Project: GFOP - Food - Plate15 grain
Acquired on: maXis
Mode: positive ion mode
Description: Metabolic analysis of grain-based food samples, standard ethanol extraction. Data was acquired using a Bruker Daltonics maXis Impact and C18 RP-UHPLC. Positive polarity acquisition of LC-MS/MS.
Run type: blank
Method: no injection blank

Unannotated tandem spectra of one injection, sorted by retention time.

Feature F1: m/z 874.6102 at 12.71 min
99.0841 | 39
175.1348 | 88
307.2636 | 100
467.2962 | 37
496.3348 | 54
496.8383 | 36
525.8527 | 42
576.3906 | 41
583.3986 | 38
612.4120 | 41
663.4528 | 42
838.5491 | 37
870.5964 | 39
871.2728 | 42
871.6195 | 44
872.0990 | 43
872.5886 | 77
872.9194 | 41

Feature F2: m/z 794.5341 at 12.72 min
175.1349 | 6
177.1145 | 6
526.3405 | 6
583.8990 | 6
642.4217 | 7
746.7527 | 7
757.5063 | 13
757.7571 | 14
758.0048 | 10
758.2499 | 9
779.7746 | 9
790.7836 | 16
791.0374 | 7
791.2827 | 13
791.5364 | 12
792.2944 | 7
792.5497 | 8
794.5338 | 100

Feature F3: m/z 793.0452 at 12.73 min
117.0926 | 43
233.1731 | 33
374.2306 | 29
447.2841 | 29
479.9775 | 36
533.3423 | 30
562.3607 | 39
649.4319 | 31
715.4716 | 32
757.5198 | 59
757.7561 | 60
758.5215 | 49
790.0226 | 33
790.5207 | 79
790.7809 | 100
791.0294 | 91
791.2835 | 77
793.0551 | 37

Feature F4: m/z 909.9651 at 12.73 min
117.0900 | 5
157.1242 | 5
186.1195 | 4
307.2636 | 11
424.2674 | 5
467.3083 | 5
511.3374 | 5
525.3585 | 5
569.3795 | 4
656.4478 | 5
860.9266 | 10
861.2606 | 17
861.5883 | 6
861.9356 | 7
862.2678 | 4
906.6242 | 5
908.1024 | 6
909.9614 | 100

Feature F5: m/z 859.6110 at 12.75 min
117.0915 | 46
175.1327 | 42
380.2481 | 43
409.2645 | 59
438.2895 | 100
467.3103 | 77
467.8103 | 43
496.3315 | 77
496.8312 | 36
525.3530 | 58
525.8515 | 43
554.3710 | 54
554.8722 | 37
583.3975 | 47
583.8979 | 36
612.4122 | 40
641.4363 | 40
853.5898 | 48

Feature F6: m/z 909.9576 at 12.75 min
117.0921 | 9
307.2598 | 9
453.2957 | 6
467.3081 | 5
482.3124 | 5
496.8271 | 5
540.8563 | 6
685.4589 | 5
737.4998 | 6
860.9314 | 12
861.2619 | 19
861.5974 | 14
861.9284 | 9
906.6227 | 5
907.3639 | 5
907.6213 | 6
908.3591 | 8
909.9595 | 100

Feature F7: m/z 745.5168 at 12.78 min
117.0919 | 41
175.1328 | 36
380.2466 | 39
438.2831 | 57
447.2905 | 34
467.3104 | 56
496.3329 | 47
525.3517 | 100
525.8540 | 33
554.3702 | 42
583.3938 | 44
612.4084 | 34
628.4097 | 34
641.9419 | 37
686.9409 | 36
742.4886 | 42
742.6978 | 37
745.5181 | 50

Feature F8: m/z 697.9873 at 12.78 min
313.1997 | 33
380.2522 | 46
388.2378 | 37
409.2657 | 46
417.2623 | 33
417.7718 | 35
447.2925 | 33
475.3057 | 34
525.8503 | 46
533.3536 | 33
554.3706 | 42
583.3898 | 34
649.4318 | 53
679.4521 | 39
695.4608 | 49
695.6556 | 98
695.8599 | 100
696.0564 | 50

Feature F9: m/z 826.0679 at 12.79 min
99.0821 | 65
117.0914 | 100
233.1757 | 53
437.2561 | 48
496.3325 | 97
514.6522 | 50
525.3530 | 60
554.3753 | 66
611.7203 | 46
757.7706 | 55
768.5191 | 47
783.5300 | 47
783.7932 | 54
805.3020 | 62
805.5253 | 59
805.7859 | 79
823.5766 | 53
823.8964 | 59

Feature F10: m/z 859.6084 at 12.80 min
117.0905 | 46
186.1274 | 44
409.2668 | 67
438.2894 | 80
467.3078 | 94
496.3275 | 74
496.8329 | 67
525.3497 | 84
525.8541 | 41
554.3730 | 100
554.8664 | 38
583.3890 | 69
583.8983 | 42
612.4121 | 45
641.4363 | 47
737.5044 | 40
795.5447 | 48
853.5925 | 51

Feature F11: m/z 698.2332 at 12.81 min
313.2052 | 45
331.2153 | 53
389.2545 | 43
402.2575 | 59
438.2877 | 45
467.3045 | 49
496.3336 | 66
526.3500 | 45
533.8485 | 43
554.3687 | 53
562.3723 | 48
620.4158 | 79
695.4382 | 70
695.6578 | 89
695.8600 | 100
696.0616 | 66
696.2659 | 49
696.4583 | 66

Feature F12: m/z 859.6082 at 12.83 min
117.0909 | 45
157.1209 | 46
380.2448 | 48
409.2643 | 49
438.2897 | 100
447.2941 | 52
467.3093 | 95
467.8119 | 66
496.3289 | 99
496.8343 | 56
525.3503 | 90
554.3688 | 82
554.8685 | 56
583.3943 | 73
583.8958 | 46
612.4109 | 58
641.4359 | 62
853.5847 | 48

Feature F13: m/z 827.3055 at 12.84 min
115.0738 | 9
117.0892 | 11
133.0856 | 9
175.1330 | 13
437.2659 | 11
438.2831 | 12
447.2892 | 13
467.3085 | 9
496.3304 | 15
496.8365 | 10
525.3573 | 13
641.4368 | 9
731.4643 | 9
794.2847 | 10
794.5322 | 14
825.3111 | 10
825.5671 | 14
827.3061 | 100

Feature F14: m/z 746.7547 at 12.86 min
117.0896 | 6
380.2468 | 5
396.2484 | 4
438.2849 | 5
496.3342 | 5
525.3550 | 8
525.8486 | 6
541.3505 | 5
554.3689 | 5
583.3930 | 7
599.3892 | 6
612.4116 | 5
641.9349 | 5
657.4310 | 7
744.5063 | 5
744.8458 | 7
745.1758 | 7
746.7528 | 100

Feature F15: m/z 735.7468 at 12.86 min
117.0933 | 6
175.1307 | 4
409.2749 | 5
438.2883 | 6
447.2849 | 4
467.3114 | 4
467.8080 | 5
496.3282 | 6
548.8657 | 4
554.8676 | 5
555.3592 | 4
577.8809 | 4
612.4163 | 4
641.4408 | 4
664.4349 | 7
693.4560 | 4
733.6813 | 5
735.7483 | 100

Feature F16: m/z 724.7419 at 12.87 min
431.2751 | 6
433.2815 | 5
467.3009 | 7
468.2958 | 6
475.2971 | 6
482.3083 | 7
489.3234 | 7
509.0049 | 6
555.8712 | 6
612.9219 | 6
627.9210 | 6
642.4314 | 6
685.4406 | 6
721.4910 | 21
722.0767 | 6
722.2816 | 12
722.4777 | 13
724.7418 | 100

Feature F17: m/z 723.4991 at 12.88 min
99.0806 | 53
175.1296 | 66
410.7674 | 53
438.7952 | 64
450.3245 | 59
482.3132 | 52
496.3303 | 99
496.8312 | 55
497.3211 | 57
511.3421 | 58
526.3519 | 66
583.4052 | 54
612.4230 | 61
641.9375 | 77
713.6725 | 54
721.5039 | 65
721.7352 | 100
721.8727 | 53

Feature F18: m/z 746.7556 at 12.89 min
117.0898 | 4
133.0897 | 3
380.2473 | 4
409.2685 | 4
438.2878 | 7
454.2868 | 4
467.3138 | 6
467.8100 | 3
496.3313 | 7
525.3569 | 5
541.3390 | 3
554.3726 | 5
583.3926 | 5
657.4261 | 3
744.5083 | 6
744.8430 | 6
745.1749 | 6
746.7542 | 100

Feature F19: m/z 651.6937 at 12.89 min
380.7505 | 4
389.2574 | 4
409.2670 | 5
409.7747 | 4
438.2902 | 8
467.3049 | 6
467.8086 | 4
468.3099 | 4
496.3272 | 7
525.3546 | 12
525.8478 | 5
554.3743 | 7
583.3893 | 8
612.4102 | 4
612.9124 | 5
621.4149 | 5
641.4265 | 5
651.6928 | 100

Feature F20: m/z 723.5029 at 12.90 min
99.0779 | 54
233.1732 | 55
351.2229 | 65
409.2685 | 80
416.2736 | 60
438.7985 | 83
439.2898 | 52
455.3008 | 49
496.3349 | 53
497.3653 | 52
525.3452 | 77
542.3583 | 57
554.3638 | 60
555.3727 | 68
583.3968 | 74
584.3943 | 57
721.2502 | 90
721.5013 | 100

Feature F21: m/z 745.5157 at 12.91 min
380.2472 | 64
409.2698 | 77
425.2641 | 41
438.2933 | 46
467.3182 | 41
496.3229 | 40
525.3488 | 50
554.3657 | 60
570.3724 | 46
583.3993 | 42
583.8995 | 42
628.4090 | 40
686.4555 | 41
737.5076 | 39
742.4911 | 90
742.6871 | 100
742.8937 | 47
745.5173 | 74

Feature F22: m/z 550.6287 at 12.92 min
298.3467 | 3
550.6285 | 100

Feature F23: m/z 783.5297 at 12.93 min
99.0814 | 7
108.0832 | 8
117.0904 | 16
233.1783 | 7
497.3214 | 8
686.4461 | 7
735.9841 | 8
737.4998 | 6
746.5032 | 13
747.0097 | 11
747.2705 | 10
768.7686 | 13
779.5262 | 8
779.7759 | 17
780.0253 | 12
780.2818 | 12
780.5113 | 6
783.5283 | 100

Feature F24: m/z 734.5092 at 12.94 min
157.1218 | 43
345.2111 | 40
389.2454 | 52
409.2647 | 66
417.2597 | 41
438.2837 | 64
461.2931 | 40
496.3314 | 64
525.3524 | 100
548.3550 | 51
554.3695 | 53
554.8683 | 46
583.3931 | 42
606.3962 | 79
664.4335 | 44
693.4582 | 53
731.2792 | 41
731.6877 | 41

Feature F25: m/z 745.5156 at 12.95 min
233.1737 | 34
380.2462 | 37
409.2618 | 36
438.2859 | 76
467.3081 | 58
496.3250 | 66
505.3363 | 37
525.3486 | 64
554.3672 | 48
583.8931 | 37
599.3898 | 41
612.4078 | 44
612.9175 | 35
641.4388 | 45
742.4940 | 84
742.6889 | 100
742.9021 | 36
745.5087 | 62

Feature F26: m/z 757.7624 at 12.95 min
389.2451 | 7
421.9311 | 6
438.2887 | 10
447.2869 | 7
487.3296 | 6
525.3464 | 9
525.8560 | 8
554.3732 | 13
583.3943 | 9
583.9000 | 8
621.4048 | 7
641.4377 | 8
641.9326 | 10
679.4451 | 9
737.4740 | 8
755.4738 | 7
755.7650 | 8
757.7609 | 100

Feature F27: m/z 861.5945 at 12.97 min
117.0908 | 5
175.1319 | 4
380.2484 | 5
409.2660 | 6
438.2879 | 12
438.7914 | 6
467.3074 | 10
467.8113 | 6
496.3306 | 11
496.8308 | 6
525.3521 | 9
525.8508 | 6
554.3700 | 7
583.3912 | 7
612.4133 | 7
641.4307 | 4
853.5861 | 5
861.5947 | 100

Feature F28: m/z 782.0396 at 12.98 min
87.0462 | 27
175.1323 | 83
417.2621 | 36
424.2742 | 39
526.3459 | 27
621.3782 | 31
628.4091 | 31
746.5068 | 64
746.7454 | 54
747.0157 | 34
751.5053 | 55
757.5228 | 29
779.5323 | 92
779.7708 | 89
780.0146 | 100
780.2035 | 34
780.2835 | 41
780.5355 | 78

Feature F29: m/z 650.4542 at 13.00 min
115.0773 | 62
351.2215 | 52
380.2449 | 68
380.7528 | 31
438.2909 | 36
467.3080 | 100
467.9815 | 31
496.3265 | 81
496.8282 | 38
525.3546 | 53
525.8496 | 59
554.3655 | 65
554.8705 | 35
583.3868 | 43
621.4187 | 43
641.4387 | 41
648.4354 | 32
648.8310 | 41

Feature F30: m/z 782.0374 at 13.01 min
117.0913 | 93
175.1348 | 52
307.2624 | 58
482.3155 | 57
491.3231 | 62
497.3254 | 53
591.8783 | 59
735.4995 | 66
736.4980 | 63
746.4982 | 100
746.7484 | 83
747.0129 | 71
747.2673 | 70
779.5069 | 94
779.5551 | 71
779.7770 | 100
780.0179 | 69
780.2878 | 66

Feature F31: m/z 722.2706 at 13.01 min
117.0901 | 58
186.1246 | 51
380.2491 | 59
409.2687 | 76
438.2846 | 65
496.3216 | 75
496.8312 | 54
497.3340 | 51
525.3519 | 68
526.3395 | 51
554.3683 | 91
554.8796 | 51
563.3685 | 52
591.3901 | 66
612.9108 | 61
613.3959 | 61
642.4339 | 66
722.2746 | 100

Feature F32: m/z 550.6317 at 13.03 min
134.9965 | 2
550.6284 | 100

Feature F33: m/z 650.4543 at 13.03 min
215.1443 | 43
380.2444 | 63
380.7463 | 43
389.2495 | 40
409.2686 | 73
410.2623 | 43
438.2874 | 84
447.2947 | 52
467.3060 | 86
496.3294 | 100
496.8401 | 61
525.3568 | 80
554.3704 | 61
554.8651 | 52
583.3929 | 44
583.8908 | 48
612.4164 | 40
648.4466 | 60

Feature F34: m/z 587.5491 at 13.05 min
585.4006 | 1
587.5486 | 100

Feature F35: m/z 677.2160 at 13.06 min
99.0814 | 7
117.0916 | 8
244.1666 | 6
409.2657 | 8
489.3208 | 8
496.3295 | 8
518.3505 | 5
525.3546 | 8
532.0186 | 6
545.3635 | 5
547.3716 | 10
576.3752 | 5
583.3867 | 6
583.8958 | 6
612.4039 | 9
675.2592 | 8
675.6553 | 6
677.2062 | 100

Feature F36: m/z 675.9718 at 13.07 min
99.0786 | 49
117.0917 | 54
175.1398 | 50
233.1775 | 63
380.2501 | 60
467.3090 | 68
467.8157 | 63
489.3318 | 51
518.3414 | 60
525.3471 | 100
547.3624 | 65
549.3488 | 55
554.3730 | 63
605.3987 | 50

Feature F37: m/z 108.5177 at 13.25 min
57.9369 | 55
87.0029 | 30
88.0066 | 30
90.9472 | 36
97.0108 | 37
99.9476 | 100
101.9485 | 15
102.9560 | 17
106.0137 | 24
